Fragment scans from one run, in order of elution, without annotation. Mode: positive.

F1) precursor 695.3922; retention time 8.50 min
109.1025|1304
184.0710|1161
205.1045|957
283.9829|1507
294.2169|1487
330.2617|1405
356.3634|855
377.2857|733
387.2584|713
392.2384|1141
412.2263|1242
413.1996|1202
498.3954|1202
521.3121|1304
524.3712|713
530.7357|957
532.9545|1548
550.4888|876
551.5051|1548
552.5132|1772
553.5121|733
554.3246|876
587.8876|815
592.4802|937
636.4108|794
683.9486|1365
687.1235|774
695.3938|9999

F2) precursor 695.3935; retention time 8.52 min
184.0735|1121
239.2287|1323
240.2334|1084
259.1010|901
268.1963|919
285.1062|1048
316.1500|1213
351.1632|919
352.7402|974
367.1917|1030
374.2032|1084
390.1978|1177
405.2376|1305
418.2658|1103
459.1961|937
507.3079|919
519.3895|974
552.5114|1672
578.5315|919
614.4584|901
619.4203|937
619.6531|1048
621.5447|956
636.3305|956
655.2530|1103
659.3708|1121
678.9204|901
695.3915|9999

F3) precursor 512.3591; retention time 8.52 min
64.9118|1258
99.0410|1279
99.0859|1343
100.0480|1599
109.0228|3005
113.1170|1855
127.0357|3261
144.0600|2622
150.0580|1258
173.0617|1385
182.0814|1322
200.1282|9486
201.1295|1919
202.1317|1407
238.1426|9999
239.1443|2986
239.1963|1322
243.2035|1300
266.1374|3049
284.1469|2281
294.2049|4689
326.1599|1855
341.2065|1279
354.2348|2367
382.2247|3027
397.2819|1343
438.2893|1727
509.3048|1322

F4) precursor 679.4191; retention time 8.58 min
91.0478|270
101.0686|259
123.1311|244
150.0556|286
153.0534|244
163.1156|259
184.0745|765
185.0702|430
194.1158|274
203.7913|301
257.1050|274
264.2607|381
267.1215|404
268.1248|423
279.1896|263
305.0866|282
323.1920|388
324.1902|495
401.2340|278
415.1779|251
418.1887|297
421.2483|347
534.3285|366
537.4842|541
538.4885|305
608.4114|335
677.4062|331
679.4178|9999

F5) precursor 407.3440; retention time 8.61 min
86.0885|602
96.0833|545
112.0875|730
116.0106|545
123.1111|533
126.9856|695
133.0804|591
159.9286|626
163.1423|614
167.0785|707
184.0714|3742
185.0673|834
190.0711|591
195.1194|614
222.1123|950
235.1001|776
264.2662|1970
264.3231|672
266.2787|707
294.3120|672
297.1595|591
297.9207|649
333.1431|556
368.3997|521
378.3401|556
404.2134|556
405.3379|857
407.3424|9999

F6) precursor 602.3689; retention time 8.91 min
112.0561|1293
145.0861|1241
166.1550|1224
178.1431|1276
200.1427|1345
201.1293|1621
219.1375|1689
228.1387|2086
246.1480|4414
256.1321|2311
274.1411|4965
292.1527|5532
293.1566|2810
366.2340|1965
367.2310|1604
370.2084|2156
398.3716|1500
430.2216|2362
437.2231|1396
437.3547|1328
482.3227|1551
483.3290|1207
490.2444|2345
517.3221|2793
542.3516|4982
543.3439|2379
544.3533|1517
602.3655|9999

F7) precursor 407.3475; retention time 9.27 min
80.9604|1413
100.8690|978
107.0791|2435
123.1202|1218
124.9956|1261
125.1289|1326
126.0557|1326
158.9952|1000
181.0495|1108
184.0724|9999
185.0829|2544
195.1032|1044
199.1417|1369
207.1195|1261
208.8941|1413
211.1180|1174
250.2539|1108
251.1510|978
254.1241|1108
264.2697|3391
265.2760|2021
266.2728|1651
347.9483|1478
351.1891|1000
364.3104|1022
384.2291|1130
404.3661|1044
405.1700|1348

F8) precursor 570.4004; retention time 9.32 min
89.0555|1102
127.0864|812
129.0684|928
142.9483|840
143.0790|1507
147.0742|898
150.0922|870
167.9867|812
176.9931|913
187.0735|1087
195.0056|942
205.0852|3361
206.0875|1203
207.1733|826
223.0975|1841
233.0778|2695
234.1531|840
247.7940|855
251.0897|9999
252.0930|2115
253.0965|928
269.1011|2956
292.1581|855
308.1457|913
451.3741|898
461.2252|928
489.3124|913
531.3386|1218

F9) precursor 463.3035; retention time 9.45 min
101.0686|624
111.0808|651
113.0557|479
141.0604|588
153.0484|506
153.0680|407
155.0072|561
165.0114|416
169.0836|425
185.0160|570
208.0643|524
225.0750|543
240.0577|380
244.2616|389
245.0700|416
270.1758|425
278.1076|416
282.2034|434
304.8399|398
351.1757|1717
352.1867|768
353.1694|344
358.2607|389
407.2366|334
408.2321|416
461.2854|389
461.3760|362
463.3040|9999

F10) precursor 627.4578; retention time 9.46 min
101.0688|2827
156.0981|1373
182.0759|2666
184.0708|2444
200.0906|1637
216.1377|3496
217.1227|2202
242.0989|2344
244.1278|2323
245.1452|1434
251.0902|2263
252.1818|1656
262.1456|3757
266.1382|9999
267.1403|2424
269.0979|3274
272.1234|2040
290.1384|2081
306.1316|1555
308.1486|7128
309.1504|1758
310.1586|1515
326.1537|1677
344.1814|2040
364.2145|3332
423.2850|1474
463.3058|1576
568.4237|1616

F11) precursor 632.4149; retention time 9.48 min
108.0831|1203
189.0923|1008
208.0098|1128
209.0790|1083
211.0975|2030
214.1147|1098
223.1042|1083
233.0854|1113
251.0951|2420
271.1143|1444
283.1424|1098
290.1313|1083
299.1607|1113
308.1443|1489
309.1515|1504
325.1615|1609
327.1619|1233
345.1881|1037
421.2262|1022
460.2669|1142
516.3305|1609
520.3156|1083
569.3834|2151
572.3884|2270
575.3535|1473
629.4174|2585
630.4118|1925
632.4135|9999

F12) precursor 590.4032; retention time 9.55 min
115.0686|1180
133.0811|1024
181.0507|1372
190.0224|1077
191.0733|1111
221.1239|1059
231.1099|1337
245.1578|1128
278.1382|1059
286.1449|1146
297.1262|1059
310.3160|1128
311.0814|1024
312.3625|972
327.3434|1250
366.1518|972
390.2850|1267
404.2587|1042
422.2153|1319
477.2535|989
478.2765|1961
479.2785|3386
480.2782|1163
531.3414|1042
545.1070|972
587.4599|1077
587.5515|1510
590.4067|9999

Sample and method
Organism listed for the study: Homo sapiens
Instrument: maXis
Preparation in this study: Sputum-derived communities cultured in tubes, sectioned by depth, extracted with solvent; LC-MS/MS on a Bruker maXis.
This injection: treatment: untreated; material: sputum culture section
Project: 3D WinCF Tubes
Tags: cystic fibrosis
